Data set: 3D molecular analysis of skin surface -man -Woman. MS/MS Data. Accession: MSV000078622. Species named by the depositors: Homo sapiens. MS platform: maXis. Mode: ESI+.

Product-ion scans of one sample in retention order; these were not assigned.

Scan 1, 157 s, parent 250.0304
(107.882 m/z, 100);
(111.014 m/z, 84);
(115.034 m/z, 79);
(139.105 m/z, 76);
(147.082 m/z, 78);
(151.045 m/z, 74);
(169.084 m/z, 72);
(184.053 m/z, 84);
(185.861 m/z, 83);
(194.093 m/z, 79);
(195.123 m/z, 74);
(201.014 m/z, 86);
(207.031 m/z, 71);
(217.146 m/z, 72);
(223.059 m/z, 83);
(240.085 m/z, 81);
(248.097 m/z, 78);
(248.126 m/z, 84)

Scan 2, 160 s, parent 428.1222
(104.108 m/z, 30);
(116.065 m/z, 26);
(121.114 m/z, 24);
(176.111 m/z, 25);
(184.073 m/z, 59);
(201.007 m/z, 27);
(202.115 m/z, 25);
(204.112 m/z, 25);
(215.143 m/z, 31);
(226.105 m/z, 100);
(248.151 m/z, 23);
(255.019 m/z, 27);
(265.119 m/z, 24);
(391.163 m/z, 26);
(405.128 m/z, 26);
(414.998 m/z, 24);
(420.901 m/z, 28);
(426.053 m/z, 30)

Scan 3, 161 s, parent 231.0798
(93.070 m/z, 47);
(103.053 m/z, 54);
(128.984 m/z, 50);
(133.104 m/z, 63);
(139.076 m/z, 100);
(149.097 m/z, 89);
(151.114 m/z, 41);
(157.087 m/z, 77);
(175.100 m/z, 51);
(186.098 m/z, 41);
(187.090 m/z, 46);
(195.040 m/z, 45);
(200.046 m/z, 46);
(206.939 m/z, 41);
(209.132 m/z, 59);
(213.113 m/z, 60);
(214.114 m/z, 50);
(229.097 m/z, 49)

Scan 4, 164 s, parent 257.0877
(111.080 m/z, 35);
(122.076 m/z, 43);
(131.082 m/z, 36);
(146.056 m/z, 31);
(170.146 m/z, 29);
(179.103 m/z, 32);
(197.083 m/z, 39);
(199.096 m/z, 28);
(201.047 m/z, 35);
(203.013 m/z, 40);
(211.088 m/z, 40);
(218.026 m/z, 29);
(223.097 m/z, 33);
(236.044 m/z, 37);
(240.128 m/z, 28);
(255.120 m/z, 100);
(255.157 m/z, 35);
(255.226 m/z, 31)

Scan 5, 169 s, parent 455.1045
(163.077 m/z, 40);
(181.133 m/z, 45);
(209.118 m/z, 57);
(223.068 m/z, 40);
(227.092 m/z, 81);
(239.088 m/z, 100);
(257.073 m/z, 44);
(271.095 m/z, 41);
(291.078 m/z, 40);
(299.126 m/z, 48);
(313.147 m/z, 45);
(343.041 m/z, 41);
(375.110 m/z, 46);
(393.255 m/z, 40);
(394.195 m/z, 44);
(429.745 m/z, 43);
(446.873 m/z, 41);
(453.206 m/z, 66)

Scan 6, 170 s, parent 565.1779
(137.062 m/z, 48);
(192.038 m/z, 45);
(224.113 m/z, 46);
(299.091 m/z, 46);
(319.159 m/z, 50);
(323.149 m/z, 54);
(325.192 m/z, 61);
(339.182 m/z, 65);
(404.179 m/z, 47);
(406.688 m/z, 50);
(416.271 m/z, 54);
(418.162 m/z, 46);
(436.659 m/z, 50);
(503.296 m/z, 100);
(506.309 m/z, 52);
(544.215 m/z, 48);
(563.181 m/z, 87);
(563.298 m/z, 47)

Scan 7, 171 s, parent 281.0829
(107.084 m/z, 69);
(121.027 m/z, 57);
(123.043 m/z, 62);
(128.064 m/z, 71);
(135.132 m/z, 59);
(143.017 m/z, 79);
(153.087 m/z, 71);
(189.967 m/z, 60);
(197.096 m/z, 68);
(221.116 m/z, 68);
(225.105 m/z, 76);
(258.083 m/z, 84);
(261.137 m/z, 69);
(264.005 m/z, 71);
(265.142 m/z, 63);
(265.258 m/z, 100);
(271.174 m/z, 69);
(279.137 m/z, 87)

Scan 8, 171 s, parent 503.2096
(133.085 m/z, 100);
(134.091 m/z, 45);
(149.071 m/z, 39);
(181.045 m/z, 42);
(192.085 m/z, 39);
(234.180 m/z, 39);
(240.045 m/z, 44);
(240.082 m/z, 45);
(261.130 m/z, 43);
(265.150 m/z, 45);
(268.157 m/z, 47);
(269.136 m/z, 45);
(290.084 m/z, 49);
(299.212 m/z, 43);
(322.067 m/z, 43);
(341.139 m/z, 45);
(386.078 m/z, 41);
(499.610 m/z, 45)

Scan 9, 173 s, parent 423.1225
(143.120 m/z, 23);
(163.075 m/z, 27);
(167.070 m/z, 100);
(178.061 m/z, 23);
(225.117 m/z, 24);
(233.111 m/z, 24);
(235.109 m/z, 26);
(323.078 m/z, 27);
(338.112 m/z, 25);
(350.103 m/z, 23);
(355.149 m/z, 25);
(387.181 m/z, 24);
(403.116 m/z, 25);
(405.187 m/z, 33);
(406.194 m/z, 23);
(420.868 m/z, 25);
(421.175 m/z, 35);
(421.228 m/z, 23)

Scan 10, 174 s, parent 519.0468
(96.088 m/z, 36);
(129.109 m/z, 40);
(181.049 m/z, 100);
(183.050 m/z, 55);
(229.121 m/z, 42);
(245.075 m/z, 36);
(265.106 m/z, 42);
(272.096 m/z, 36);
(283.157 m/z, 49);
(287.126 m/z, 38);
(306.032 m/z, 50);
(325.092 m/z, 36);
(326.101 m/z, 39);
(336.190 m/z, 36);
(417.104 m/z, 51);
(489.581 m/z, 41);
(491.490 m/z, 44);
(517.050 m/z, 58)

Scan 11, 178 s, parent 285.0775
(121.066 m/z, 83);
(139.117 m/z, 75);
(155.078 m/z, 70);
(180.079 m/z, 86);
(181.128 m/z, 73);
(195.023 m/z, 70);
(198.207 m/z, 69);
(206.122 m/z, 84);
(209.190 m/z, 73);
(210.048 m/z, 70);
(213.114 m/z, 83);
(225.111 m/z, 80);
(247.124 m/z, 80);
(265.142 m/z, 89);
(265.252 m/z, 75);
(267.161 m/z, 77);
(275.831 m/z, 70);
(283.152 m/z, 100)

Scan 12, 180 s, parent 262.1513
(97.099 m/z, 30);
(101.861 m/z, 43);
(109.066 m/z, 36);
(120.074 m/z, 28);
(120.142 m/z, 34);
(125.096 m/z, 30);
(127.110 m/z, 60);
(167.141 m/z, 31);
(191.141 m/z, 33);
(207.099 m/z, 35);
(207.139 m/z, 29);
(209.153 m/z, 71);
(225.151 m/z, 33);
(227.167 m/z, 100);
(228.165 m/z, 72);
(229.151 m/z, 34);
(232.138 m/z, 29);
(244.163 m/z, 29)

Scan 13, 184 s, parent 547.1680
(169.027 m/z, 16);
(203.819 m/z, 17);
(208.163 m/z, 19);
(227.067 m/z, 18);
(242.140 m/z, 15);
(245.191 m/z, 16);
(246.147 m/z, 25);
(267.159 m/z, 16);
(275.127 m/z, 15);
(285.132 m/z, 100);
(418.312 m/z, 17);
(518.676 m/z, 21);
(525.228 m/z, 16);
(528.187 m/z, 18);
(539.055 m/z, 17);
(543.562 m/z, 23);
(543.816 m/z, 21);
(544.052 m/z, 19)

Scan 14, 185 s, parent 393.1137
(95.049 m/z, 84);
(105.069 m/z, 88);
(147.123 m/z, 83);
(163.075 m/z, 88);
(166.054 m/z, 91);
(173.118 m/z, 93);
(180.855 m/z, 91);
(197.037 m/z, 81);
(197.113 m/z, 98);
(203.126 m/z, 79);
(215.062 m/z, 83);
(243.061 m/z, 100);
(268.099 m/z, 84);
(290.074 m/z, 79);
(367.106 m/z, 88);
(373.163 m/z, 83);
(375.139 m/z, 79);
(379.180 m/z, 91)

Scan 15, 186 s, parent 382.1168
(127.055 m/z, 13);
(156.021 m/z, 14);
(186.198 m/z, 14);
(219.117 m/z, 14);
(265.119 m/z, 15);
(274.142 m/z, 12);
(288.111 m/z, 13);
(296.152 m/z, 14);
(327.176 m/z, 28);
(364.316 m/z, 13);
(365.194 m/z, 31);
(366.199 m/z, 13);
(371.197 m/z, 100);
(371.698 m/z, 63);
(372.199 m/z, 28);
(379.180 m/z, 13);
(379.678 m/z, 22);
(379.713 m/z, 22)

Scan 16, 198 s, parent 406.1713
(133.084 m/z, 36);
(155.098 m/z, 31);
(177.061 m/z, 30);
(199.126 m/z, 34);
(203.067 m/z, 29);
(217.160 m/z, 29);
(221.141 m/z, 100);
(239.056 m/z, 31);
(243.152 m/z, 82);
(257.077 m/z, 34);
(263.159 m/z, 31);
(265.165 m/z, 58);
(309.142 m/z, 29);
(318.236 m/z, 32);
(364.115 m/z, 30);
(371.232 m/z, 30);
(385.223 m/z, 31);
(404.196 m/z, 35)

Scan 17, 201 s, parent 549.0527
(106.985 m/z, 93);
(153.107 m/z, 64);
(155.113 m/z, 73);
(181.058 m/z, 71);
(183.145 m/z, 71);
(202.121 m/z, 67);
(233.080 m/z, 69);
(278.129 m/z, 67);
(290.166 m/z, 73);
(337.125 m/z, 73);
(337.157 m/z, 88);
(339.185 m/z, 66);
(351.098 m/z, 75);
(389.751 m/z, 67);
(405.044 m/z, 70);
(522.295 m/z, 88);
(526.291 m/z, 100);
(544.289 m/z, 85)

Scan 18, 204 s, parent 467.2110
(138.138 m/z, 25);
(210.089 m/z, 27);
(232.124 m/z, 37);
(267.119 m/z, 35);
(268.156 m/z, 25);
(276.159 m/z, 27);
(299.040 m/z, 24);
(312.078 m/z, 29);
(351.176 m/z, 36);
(375.126 m/z, 24);
(450.262 m/z, 27);
(458.788 m/z, 100);
(459.289 m/z, 55);
(459.797 m/z, 48);
(461.261 m/z, 73);
(461.763 m/z, 47);
(462.273 m/z, 25);
(465.247 m/z, 40)

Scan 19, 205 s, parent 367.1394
(117.034 m/z, 38);
(161.094 m/z, 30);
(165.132 m/z, 38);
(169.084 m/z, 29);
(175.117 m/z, 37);
(193.066 m/z, 31);
(206.084 m/z, 34);
(209.083 m/z, 35);
(216.091 m/z, 33);
(247.077 m/z, 32);
(251.009 m/z, 37);
(251.126 m/z, 71);
(309.163 m/z, 74);
(311.168 m/z, 33);
(325.897 m/z, 42);
(349.199 m/z, 47);
(365.193 m/z, 100);
(365.231 m/z, 55)

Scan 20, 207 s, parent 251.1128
(131.005 m/z, 54);
(141.054 m/z, 51);
(164.111 m/z, 39);
(167.074 m/z, 37);
(170.105 m/z, 35);
(173.040 m/z, 47);
(184.059 m/z, 38);
(186.965 m/z, 44);
(189.085 m/z, 63);
(189.189 m/z, 37);
(192.038 m/z, 37);
(194.157 m/z, 33);
(221.883 m/z, 42);
(235.100 m/z, 44);
(235.131 m/z, 43);
(249.078 m/z, 43);
(249.109 m/z, 49);
(249.145 m/z, 100)

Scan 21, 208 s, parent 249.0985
(98.985 m/z, 82);
(131.050 m/z, 87);
(131.066 m/z, 83);
(133.060 m/z, 96);
(136.034 m/z, 80);
(151.089 m/z, 89);
(156.109 m/z, 82);
(157.120 m/z, 100);
(159.051 m/z, 78);
(171.103 m/z, 83);
(174.102 m/z, 93);
(179.106 m/z, 93);
(205.145 m/z, 82);
(208.057 m/z, 91);
(211.129 m/z, 98);
(232.080 m/z, 83);
(233.191 m/z, 93);
(241.085 m/z, 82)

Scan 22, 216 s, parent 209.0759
(110.104 m/z, 85);
(119.084 m/z, 92);
(123.076 m/z, 100);
(130.954 m/z, 73);
(149.022 m/z, 67);
(153.086 m/z, 100);
(163.077 m/z, 69);
(165.094 m/z, 67);
(166.134 m/z, 69);
(172.865 m/z, 31);
(177.053 m/z, 67);
(190.135 m/z, 65);
(191.105 m/z, 87);
(192.151 m/z, 92)

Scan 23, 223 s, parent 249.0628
(117.071 m/z, 72);
(125.136 m/z, 22);
(130.070 m/z, 72);
(143.108 m/z, 94);
(158.074 m/z, 70);
(161.134 m/z, 74);
(185.021 m/z, 63);
(191.102 m/z, 76);
(204.081 m/z, 15);
(210.100 m/z, 74);
(211.126 m/z, 78);
(225.088 m/z, 74);
(227.180 m/z, 57);
(233.121 m/z, 100);
(237.012 m/z, 81);
(247.090 m/z, 78);
(247.152 m/z, 93);
(247.180 m/z, 46)

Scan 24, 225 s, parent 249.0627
(109.047 m/z, 74);
(109.064 m/z, 72);
(145.100 m/z, 79);
(152.915 m/z, 68);
(176.016 m/z, 75);
(189.130 m/z, 90);
(191.105 m/z, 75);
(206.090 m/z, 84);
(206.135 m/z, 63);
(208.925 m/z, 69);
(209.124 m/z, 75);
(219.067 m/z, 78);
(229.022 m/z, 63);
(231.138 m/z, 100);
(233.182 m/z, 72);
(239.090 m/z, 84);
(239.133 m/z, 69);
(247.132 m/z, 91)

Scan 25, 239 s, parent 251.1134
(75.010 m/z, 26);
(81.050 m/z, 31);
(113.011 m/z, 41);
(114.989 m/z, 31);
(125.060 m/z, 34);
(129.062 m/z, 49);
(142.050 m/z, 40);
(156.198 m/z, 33);
(175.030 m/z, 33);
(191.107 m/z, 37);
(195.065 m/z, 25);
(197.091 m/z, 62);
(199.110 m/z, 43);
(231.142 m/z, 40);
(232.074 m/z, 30);
(233.154 m/z, 100);
(235.168 m/z, 45);
(249.148 m/z, 72)

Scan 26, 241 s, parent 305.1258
(102.094 m/z, 12);
(109.062 m/z, 14);
(117.055 m/z, 14);
(137.063 m/z, 14);
(138.061 m/z, 12);
(158.996 m/z, 12);
(181.058 m/z, 12);
(214.132 m/z, 15);
(223.103 m/z, 12);
(223.133 m/z, 13);
(245.151 m/z, 100);
(246.159 m/z, 15);
(247.162 m/z, 14);
(256.120 m/z, 11);
(261.209 m/z, 13);
(282.110 m/z, 11);
(303.106 m/z, 12);
(303.151 m/z, 11)

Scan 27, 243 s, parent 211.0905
(95.084 m/z, 69);
(117.058 m/z, 61);
(135.117 m/z, 56);
(137.064 m/z, 51);
(139.016 m/z, 59);
(153.063 m/z, 72);
(156.128 m/z, 70);
(158.069 m/z, 77);
(165.091 m/z, 54);
(171.048 m/z, 70);
(177.050 m/z, 70);
(182.066 m/z, 56);
(183.080 m/z, 100);
(193.116 m/z, 56);
(193.160 m/z, 72);
(209.083 m/z, 64);
(209.104 m/z, 72);
(209.135 m/z, 69)

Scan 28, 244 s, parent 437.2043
(99.009 m/z, 22);
(123.080 m/z, 20);
(167.079 m/z, 19);
(177.111 m/z, 29);
(189.050 m/z, 21);
(213.797 m/z, 24);
(247.938 m/z, 19);
(283.161 m/z, 20);
(294.136 m/z, 21);
(314.957 m/z, 23);
(335.181 m/z, 20);
(344.063 m/z, 20);
(392.203 m/z, 19);
(410.130 m/z, 24);
(419.156 m/z, 20);
(426.020 m/z, 23);
(435.235 m/z, 99);
(435.269 m/z, 100)

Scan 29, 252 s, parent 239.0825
(75.909 m/z, 9);
(105.032 m/z, 49);
(109.101 m/z, 11);
(117.090 m/z, 24);
(132.856 m/z, 13);
(149.136 m/z, 13);
(157.097 m/z, 12);
(159.067 m/z, 17);
(163.075 m/z, 100);
(164.080 m/z, 24);
(173.979 m/z, 11);
(192.096 m/z, 15);
(208.086 m/z, 16);
(216.867 m/z, 16);
(219.073 m/z, 12);
(219.129 m/z, 8);
(220.150 m/z, 9);
(237.146 m/z, 11)

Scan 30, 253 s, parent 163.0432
(100.119 m/z, 14);
(105.030 m/z, 48);
(105.065 m/z, 47);
(107.051 m/z, 51);
(117.068 m/z, 45);
(119.090 m/z, 36);
(123.970 m/z, 57);
(146.998 m/z, 100);
(147.090 m/z, 41);
(148.935 m/z, 31);
(149.981 m/z, 47);
(161.108 m/z, 54)

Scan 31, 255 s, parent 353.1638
(97.028 m/z, 28);
(101.059 m/z, 27);
(130.075 m/z, 25);
(159.079 m/z, 23);
(179.109 m/z, 28);
(209.118 m/z, 24);
(218.082 m/z, 30);
(225.109 m/z, 25);
(246.117 m/z, 25);
(261.187 m/z, 31);
(263.133 m/z, 22);
(270.042 m/z, 24);
(274.191 m/z, 22);
(337.129 m/z, 22);
(345.201 m/z, 31);
(348.340 m/z, 27);
(351.213 m/z, 100);
(353.159 m/z, 23)

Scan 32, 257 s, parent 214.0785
(125.985 m/z, 85);
(165.862 m/z, 81);
(172.089 m/z, 54);
(174.991 m/z, 78);
(177.138 m/z, 69);
(187.106 m/z, 100);
(195.098 m/z, 69);
(199.138 m/z, 59)

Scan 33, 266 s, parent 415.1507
(141.094 m/z, 46);
(167.069 m/z, 32);
(176.056 m/z, 37);
(209.055 m/z, 34);
(209.149 m/z, 35);
(223.120 m/z, 35);
(233.157 m/z, 35);
(253.094 m/z, 33);
(258.134 m/z, 35);
(371.147 m/z, 34);
(379.208 m/z, 38);
(379.273 m/z, 41);
(380.383 m/z, 37);
(381.249 m/z, 36);
(397.215 m/z, 53);
(399.154 m/z, 35);
(399.239 m/z, 100);
(413.265 m/z, 54)

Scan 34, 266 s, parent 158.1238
(91.056 m/z, 78);
(95.088 m/z, 78);
(96.956 m/z, 75);
(98.098 m/z, 89);
(102.091 m/z, 98);
(110.102 m/z, 100);
(144.844 m/z, 76);
(156.109 m/z, 80)

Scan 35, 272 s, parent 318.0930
(101.027 m/z, 66);
(125.093 m/z, 57);
(139.837 m/z, 70);
(151.055 m/z, 60);
(157.085 m/z, 50);
(172.091 m/z, 57);
(181.056 m/z, 71);
(188.962 m/z, 60);
(201.008 m/z, 62);
(226.101 m/z, 54);
(237.104 m/z, 57);
(239.038 m/z, 59);
(239.167 m/z, 59);
(257.055 m/z, 54);
(295.119 m/z, 54);
(299.189 m/z, 100);
(316.120 m/z, 63);
(316.227 m/z, 62)

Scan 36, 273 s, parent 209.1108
(93.030 m/z, 64);
(99.042 m/z, 65);
(123.080 m/z, 72);
(125.060 m/z, 79);
(125.985 m/z, 93);
(137.092 m/z, 79);
(146.993 m/z, 74);
(151.089 m/z, 55);
(151.114 m/z, 78);
(168.980 m/z, 78);
(183.086 m/z, 41);
(190.094 m/z, 100);
(193.125 m/z, 72);
(207.062 m/z, 67);
(207.131 m/z, 76);
(207.183 m/z, 52)

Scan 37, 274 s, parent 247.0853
(89.065 m/z, 62);
(90.046 m/z, 78);
(158.986 m/z, 69);
(174.091 m/z, 83);
(186.927 m/z, 59);
(193.096 m/z, 100);
(204.004 m/z, 83);
(213.062 m/z, 57);
(215.083 m/z, 88);
(229.037 m/z, 57);
(235.116 m/z, 48);
(239.752 m/z, 78);
(245.032 m/z, 19);
(245.102 m/z, 57);
(245.135 m/z, 67);
(245.182 m/z, 85)

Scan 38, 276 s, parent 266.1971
(93.065 m/z, 60);
(121.005 m/z, 57);
(128.987 m/z, 45);
(157.048 m/z, 57);
(174.875 m/z, 57);
(191.110 m/z, 59);
(219.126 m/z, 62);
(225.067 m/z, 59);
(233.088 m/z, 50);
(239.066 m/z, 67);
(243.110 m/z, 100);
(243.135 m/z, 84);
(249.152 m/z, 50);
(249.187 m/z, 46);
(251.239 m/z, 63);
(259.139 m/z, 91);
(263.175 m/z, 46);
(264.167 m/z, 59)

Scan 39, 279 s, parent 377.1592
(99.042 m/z, 37);
(105.071 m/z, 37);
(111.044 m/z, 41);
(151.112 m/z, 34);
(177.029 m/z, 37);
(197.077 m/z, 38);
(210.176 m/z, 33);
(250.105 m/z, 35);
(251.202 m/z, 35);
(271.158 m/z, 36);
(277.208 m/z, 39);
(301.150 m/z, 39);
(313.085 m/z, 37);
(333.144 m/z, 56);
(339.131 m/z, 38);
(343.149 m/z, 42);
(375.215 m/z, 46);
(377.157 m/z, 100)

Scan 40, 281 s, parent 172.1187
(95.903 m/z, 51);
(114.092 m/z, 47);
(114.998 m/z, 47);
(122.092 m/z, 78);
(128.104 m/z, 100);
(140.103 m/z, 58);
(142.117 m/z, 55);
(150.066 m/z, 13);
(150.083 m/z, 47);
(154.126 m/z, 73);
(155.103 m/z, 48);
(160.075 m/z, 58);
(164.134 m/z, 53);
(170.173 m/z, 40)

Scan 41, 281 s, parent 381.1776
(88.879 m/z, 57);
(109.104 m/z, 68);
(135.079 m/z, 46);
(145.110 m/z, 44);
(151.114 m/z, 50);
(171.111 m/z, 61);
(181.088 m/z, 66);
(183.134 m/z, 64);
(195.101 m/z, 50);
(235.095 m/z, 52);
(247.750 m/z, 57);
(273.164 m/z, 62);
(279.200 m/z, 45);
(327.667 m/z, 62);
(337.276 m/z, 56);
(347.205 m/z, 50);
(379.191 m/z, 95);
(381.173 m/z, 100)

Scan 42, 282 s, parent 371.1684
(90.982 m/z, 71);
(106.075 m/z, 93);
(113.066 m/z, 100);
(125.009 m/z, 72);
(131.048 m/z, 79);
(166.101 m/z, 92);
(183.105 m/z, 79);
(190.072 m/z, 75);
(258.083 m/z, 93);
(285.251 m/z, 84);
(304.162 m/z, 88);
(307.085 m/z, 85);
(315.187 m/z, 79);
(325.146 m/z, 72);
(344.684 m/z, 84);
(352.214 m/z, 84);
(353.156 m/z, 75);
(368.156 m/z, 88)

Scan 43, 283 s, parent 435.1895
(97.097 m/z, 28);
(221.134 m/z, 24);
(235.098 m/z, 25);
(245.146 m/z, 30);
(248.176 m/z, 29);
(278.021 m/z, 26);
(295.130 m/z, 25);
(295.195 m/z, 24);
(313.229 m/z, 26);
(323.193 m/z, 29);
(345.201 m/z, 30);
(376.396 m/z, 23);
(395.937 m/z, 27);
(397.026 m/z, 29);
(397.225 m/z, 56);
(415.258 m/z, 30);
(417.266 m/z, 31);
(433.258 m/z, 100)

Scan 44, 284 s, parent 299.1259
(86.905 m/z, 33);
(105.071 m/z, 32);
(107.086 m/z, 35);
(163.144 m/z, 33);
(166.899 m/z, 30);
(209.086 m/z, 29);
(223.175 m/z, 35);
(225.055 m/z, 40);
(233.118 m/z, 34);
(240.231 m/z, 100);
(241.231 m/z, 57);
(244.179 m/z, 46);
(245.073 m/z, 35);
(251.239 m/z, 35);
(255.112 m/z, 30);
(257.251 m/z, 37);
(257.304 m/z, 46);
(284.277 m/z, 54)

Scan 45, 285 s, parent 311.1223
(108.052 m/z, 65);
(133.123 m/z, 94);
(137.038 m/z, 94);
(147.926 m/z, 60);
(151.109 m/z, 63);
(165.099 m/z, 61);
(173.142 m/z, 86);
(177.090 m/z, 69);
(187.153 m/z, 65);
(214.039 m/z, 73);
(217.098 m/z, 87);
(231.211 m/z, 61);
(241.018 m/z, 66);
(259.114 m/z, 81);
(266.927 m/z, 79);
(275.206 m/z, 100);
(276.203 m/z, 66);
(309.128 m/z, 69)

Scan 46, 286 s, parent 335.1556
(121.095 m/z, 53);
(185.135 m/z, 49);
(206.067 m/z, 64);
(209.106 m/z, 57);
(217.131 m/z, 54);
(218.117 m/z, 46);
(226.107 m/z, 65);
(228.096 m/z, 59);
(228.138 m/z, 57);
(240.098 m/z, 53);
(246.305 m/z, 45);
(271.152 m/z, 52);
(277.175 m/z, 49);
(297.051 m/z, 47);
(304.193 m/z, 48);
(315.367 m/z, 55);
(326.173 m/z, 57);
(333.206 m/z, 100)

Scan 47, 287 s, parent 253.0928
(121.047 m/z, 48);
(130.996 m/z, 49);
(149.102 m/z, 67);
(151.111 m/z, 55);
(151.148 m/z, 65);
(158.027 m/z, 54);
(164.918 m/z, 36);
(173.064 m/z, 58);
(184.113 m/z, 61);
(185.046 m/z, 41);
(192.964 m/z, 28);
(199.178 m/z, 37);
(205.048 m/z, 47);
(210.973 m/z, 42);
(235.168 m/z, 43);
(237.174 m/z, 52);
(251.124 m/z, 77);
(251.162 m/z, 100)

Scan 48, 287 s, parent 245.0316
(116.076 m/z, 30);
(131.927 m/z, 47);
(138.120 m/z, 100);
(138.145 m/z, 11);
(139.127 m/z, 36);
(147.126 m/z, 66);
(155.001 m/z, 35);
(157.077 m/z, 39);
(175.149 m/z, 51);
(181.117 m/z, 51);
(183.091 m/z, 54);
(186.984 m/z, 33);
(207.143 m/z, 40);
(209.115 m/z, 33);
(210.095 m/z, 55);
(226.125 m/z, 35);
(226.179 m/z, 26);
(241.732 m/z, 46)

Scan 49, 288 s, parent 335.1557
(111.039 m/z, 76);
(132.093 m/z, 63);
(151.094 m/z, 81);
(167.069 m/z, 79);
(173.106 m/z, 78);
(184.086 m/z, 73);
(186.829 m/z, 68);
(221.158 m/z, 71);
(226.113 m/z, 68);
(237.113 m/z, 67);
(245.069 m/z, 65);
(269.120 m/z, 65);
(274.194 m/z, 100);
(284.093 m/z, 92);
(297.171 m/z, 63);
(308.995 m/z, 76);
(324.669 m/z, 83);
(333.265 m/z, 73)

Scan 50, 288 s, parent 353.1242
(95.084 m/z, 26);
(112.971 m/z, 31);
(115.013 m/z, 30);
(158.966 m/z, 47);
(167.102 m/z, 25);
(180.962 m/z, 28);
(181.122 m/z, 34);
(225.109 m/z, 26);
(236.984 m/z, 26);
(240.993 m/z, 33);
(246.089 m/z, 33);
(253.189 m/z, 38);
(258.259 m/z, 32);
(271.168 m/z, 29);
(297.178 m/z, 28);
(341.664 m/z, 33);
(351.213 m/z, 100);
(351.300 m/z, 28)

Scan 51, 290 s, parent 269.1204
(121.112 m/z, 16);
(128.159 m/z, 16);
(160.962 m/z, 17);
(183.212 m/z, 16);
(185.987 m/z, 13);
(193.124 m/z, 13);
(199.099 m/z, 14);
(202.104 m/z, 14);
(205.086 m/z, 15);
(212.203 m/z, 12);
(217.125 m/z, 16);
(223.130 m/z, 100);
(224.134 m/z, 17);
(229.215 m/z, 14);
(235.140 m/z, 13);
(252.212 m/z, 18);
(253.175 m/z, 13);
(267.158 m/z, 76)

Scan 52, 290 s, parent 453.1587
(175.117 m/z, 62);
(181.123 m/z, 52);
(183.129 m/z, 51);
(195.065 m/z, 60);
(265.136 m/z, 51);
(297.233 m/z, 52);
(336.129 m/z, 53);
(346.663 m/z, 51);
(354.680 m/z, 69);
(359.278 m/z, 52);
(387.312 m/z, 51);
(395.287 m/z, 52);
(400.428 m/z, 57);
(419.278 m/z, 58);
(419.323 m/z, 54);
(440.502 m/z, 72);
(451.242 m/z, 64);
(451.274 m/z, 100)

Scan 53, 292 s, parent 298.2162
(94.979 m/z, 13);
(121.069 m/z, 16);
(125.939 m/z, 14);
(126.842 m/z, 14);
(131.110 m/z, 16);
(150.135 m/z, 15);
(153.092 m/z, 19);
(156.029 m/z, 21);
(161.132 m/z, 21);
(168.118 m/z, 14);
(208.169 m/z, 17);
(239.235 m/z, 21);
(260.178 m/z, 14);
(279.199 m/z, 20);
(280.265 m/z, 100);
(282.271 m/z, 15);
(283.104 m/z, 15);
(296.167 m/z, 17)

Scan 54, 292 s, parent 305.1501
(95.084 m/z, 65);
(103.051 m/z, 60);
(151.021 m/z, 70);
(159.145 m/z, 64);
(175.107 m/z, 64);
(182.876 m/z, 81);
(185.970 m/z, 59);
(186.082 m/z, 65);
(187.000 m/z, 57);
(189.094 m/z, 71);
(193.013 m/z, 100);
(248.995 m/z, 71);
(256.102 m/z, 81);
(263.117 m/z, 83);
(277.119 m/z, 71);
(281.105 m/z, 73);
(290.200 m/z, 71);
(303.157 m/z, 62)

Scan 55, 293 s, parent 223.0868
(132.833 m/z, 91);
(142.131 m/z, 98);
(149.098 m/z, 69);
(150.025 m/z, 18);
(152.175 m/z, 100);
(163.080 m/z, 89);
(179.954 m/z, 71);
(182.989 m/z, 93);
(188.061 m/z, 58);
(221.087 m/z, 91);
(221.158 m/z, 89)

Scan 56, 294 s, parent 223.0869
(113.019 m/z, 72);
(125.060 m/z, 51);
(151.109 m/z, 100);
(153.129 m/z, 66);
(158.024 m/z, 85);
(158.987 m/z, 67);
(164.920 m/z, 61);
(168.944 m/z, 66);
(174.081 m/z, 51);
(205.083 m/z, 80);
(207.025 m/z, 52);
(221.025 m/z, 79);
(221.194 m/z, 62);
(221.217 m/z, 48)

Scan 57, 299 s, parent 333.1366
(107.088 m/z, 84);
(135.077 m/z, 75);
(137.062 m/z, 89);
(139.115 m/z, 73);
(195.029 m/z, 89);
(212.232 m/z, 86);
(217.122 m/z, 96);
(225.094 m/z, 98);
(227.060 m/z, 95);
(241.154 m/z, 77);
(271.135 m/z, 80);
(277.218 m/z, 93);
(289.028 m/z, 82);
(292.146 m/z, 79);
(295.228 m/z, 80);
(316.290 m/z, 100);
(323.179 m/z, 82);
(331.198 m/z, 79)

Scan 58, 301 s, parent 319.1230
(155.101 m/z, 44);
(156.111 m/z, 38);
(203.102 m/z, 100);
(213.045 m/z, 46);
(231.075 m/z, 55);
(236.112 m/z, 34);
(239.131 m/z, 34);
(245.067 m/z, 40);
(245.114 m/z, 41);
(277.136 m/z, 34);
(282.739 m/z, 80);
(282.763 m/z, 46);
(291.266 m/z, 50);
(296.749 m/z, 35);
(303.174 m/z, 36);
(317.137 m/z, 57);
(317.165 m/z, 40);
(317.216 m/z, 35)

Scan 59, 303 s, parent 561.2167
(173.062 m/z, 47);
(180.844 m/z, 55);
(232.126 m/z, 49);
(240.120 m/z, 56);
(275.303 m/z, 43);
(280.155 m/z, 50);
(307.155 m/z, 46);
(352.222 m/z, 47);
(353.194 m/z, 45);
(401.222 m/z, 79);
(419.234 m/z, 43);
(459.320 m/z, 45);
(509.280 m/z, 49);
(526.307 m/z, 46);
(543.324 m/z, 60);
(551.194 m/z, 45);
(559.281 m/z, 98);
(559.317 m/z, 100)

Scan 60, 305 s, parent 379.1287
(140.037 m/z, 49);
(171.134 m/z, 82);
(183.105 m/z, 55);
(203.141 m/z, 49);
(209.159 m/z, 56);
(231.114 m/z, 54);
(233.064 m/z, 63);
(239.081 m/z, 51);
(273.184 m/z, 53);
(275.230 m/z, 46);
(292.098 m/z, 54);
(326.767 m/z, 62);
(334.653 m/z, 63);
(336.184 m/z, 56);
(363.262 m/z, 46);
(377.177 m/z, 100);
(377.234 m/z, 60);
(377.300 m/z, 49)
